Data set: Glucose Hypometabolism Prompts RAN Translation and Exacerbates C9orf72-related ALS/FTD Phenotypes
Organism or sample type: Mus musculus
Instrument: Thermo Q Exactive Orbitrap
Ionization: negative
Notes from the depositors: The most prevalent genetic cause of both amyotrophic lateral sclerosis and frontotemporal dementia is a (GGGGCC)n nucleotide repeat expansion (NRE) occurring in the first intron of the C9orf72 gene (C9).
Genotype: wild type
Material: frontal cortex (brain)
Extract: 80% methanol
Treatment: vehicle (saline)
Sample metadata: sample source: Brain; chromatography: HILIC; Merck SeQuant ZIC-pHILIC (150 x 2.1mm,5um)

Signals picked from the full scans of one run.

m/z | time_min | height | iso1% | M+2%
227.202 | 8.29 | 2.0e4 | - | -
152.046 | 8.29 | 1.9e4 | - | -
686.141 | 8.31 | 8.7e4 | 26 | -
324.991 | 8.31 | 3.4e4 | - | -
102.028 | 8.31 | 3.3e4 | - | -
220.996 | 8.31 | 2.8e4 | - | -
250.057 | 8.31 | 2.2e4 | - | -
128.041 | 8.33 | 8.8e4 | - | -
204.088 | 8.33 | 8.1e4 | - | -
147.066 | 8.33 | 7.6e4 | - | -
119.038 | 8.33 | 4.9e4 | - | -
89.037 | 8.33 | 4.4e4 | - | -
156.963 | 8.33 | 4.3e4 | - | -
381.009 | 8.33 | 3.9e4 | - | -
404.164 | 8.33 | 3.6e4 | - | -
254.961 | 8.33 | 2.9e4 | - | -
255.012 | 8.33 | 2.2e4 | - | -
115.051 | 8.33 | 2.1e4 | - | -
163.015 | 8.33 | 1.9e4 | - | -
322.114 | 8.35 | 6.7e4 | - | -
250.145 | 8.35 | 3.2e4 | - | -
132.982 | 8.35 | 3.0e4 | - | -
141.011 | 8.35 | 2.9e4 | - | -
252.145 | 8.35 | 2.6e4 | - | -
125.047 | 8.35 | 2.3e4 | - | -
411.127 | 8.35 | 2.1e4 | - | -
148.040 | 8.35 | 2.1e4 | - | -
139.040 | 8.35 | 2.0e4 | - | -
169.050 | 8.35 | 1.9e4 | - | -
124.040 | 8.37 | 2.0e5 | - | -
127.997 | 8.37 | 9.7e4 | - | -
344.029 | 8.37 | 7.2e4 | - | -
357.089 | 8.37 | 6.0e4 | - | -
128.072 | 8.37 | 5.1e4 | - | -
150.017 | 8.37 | 3.7e4 | - | -
391.020 | 8.37 | 3.4e4 | - | -
155.071 | 8.37 | 3.2e4 | - | -
163.004 | 8.37 | 3.2e4 | - | -
138.987 | 8.37 | 3.1e4 | - | -
291.156 | 8.37 | 3.1e4 | - | -
128.045 | 8.37 | 2.5e4 | - | -
155.009 | 8.37 | 2.1e4 | - | -
210.038 | 8.39 | 2.9e5 | 9 | -
169.017 | 8.39 | 2.2e5 | - | -
257.078 | 8.39 | 7.0e4 | - | -
176.056 | 8.39 | 5.6e4 | - | -
224.023 | 8.39 | 4.1e4 | - | -
384.053 | 8.39 | 3.1e4 | - | -
119.000 | 8.39 | 2.5e4 | - | -
281.065 | 8.39 | 2.3e4 | - | -
325.042 | 8.41 | 2.1e5 | 12 | -
319.078 | 8.41 | 1.8e5 | 19 | -
279.060 | 8.41 | 1.1e5 | - | -
108.020 | 8.41 | 1.1e5 | - | -
292.041 | 8.41 | 6.5e4 | - | -
154.087 | 8.41 | 5.3e4 | - | -
202.026 | 8.41 | 4.4e4 | - | -
119.039 | 8.41 | 3.9e4 | - | -
286.024 | 8.41 | 3.6e4 | - | -
155.035 | 8.41 | 3.5e4 | - | -
271.068 | 8.41 | 3.2e4 | - | -
374.044 | 8.41 | 3.0e4 | - | -
361.063 | 8.41 | 2.9e4 | - | -
213.026 | 8.41 | 2.2e4 | - | -
151.021 | 8.43 | 1.3e5 | - | -
303.000 | 8.43 | 6.5e4 | - | -
203.023 | 8.43 | 5.0e4 | - | -
171.139 | 8.43 | 4.4e4 | - | -
337.014 | 8.43 | 3.2e4 | - | -
141.023 | 8.43 | 3.1e4 | - | -
232.020 | 8.43 | 2.3e4 | - | -
141.061 | 8.43 | 2.0e4 | - | -
119.069 | 8.43 | 1.9e4 | - | -
142.020 | 8.45 | 2.1e5 | - | -
122.025 | 8.45 | 1.6e5 | - | -
321.051 | 8.45 | 1.0e5 | - | -
151.034 | 8.45 | 6.1e4 | - | -
158.910 | 8.45 | 5.1e4 | - | -
119.030 | 8.45 | 3.3e4 | - | -
315.032 | 8.45 | 3.1e4 | - | -
304.056 | 8.45 | 2.5e4 | - | -
112.922 | 8.45 | 2.3e4 | - | -
180.030 | 8.45 | 2.0e4 | - | -
128.046 | 8.45 | 1.9e4 | - | -
128.025 | 8.45 | 1.8e4 | - | -
156.912 | 8.47 | 9.0e4 | - | -
149.945 | 8.47 | 4.0e4 | - | -
347.154 | 8.47 | 2.9e4 | - | -
168.066 | 8.47 | 2.3e4 | - | -
282.073 | 8.47 | 2.0e4 | - | -
256.236 | 8.47 | 2.0e4 | - | -
407.175 | 8.49 | 1.2e5 | - | -
189.004 | 8.49 | 1.2e5 | - | -
343.053 | 8.49 | 6.0e4 | - | -
151.074 | 8.49 | 5.8e4 | - | -
379.978 | 8.49 | 5.5e4 | - | -
182.013 | 8.49 | 3.3e4 | - | -
325.967 | 8.49 | 3.0e4 | - | -
324.991 | 8.49 | 2.7e4 | - | -
276.931 | 8.49 | 2.4e4 | - | -
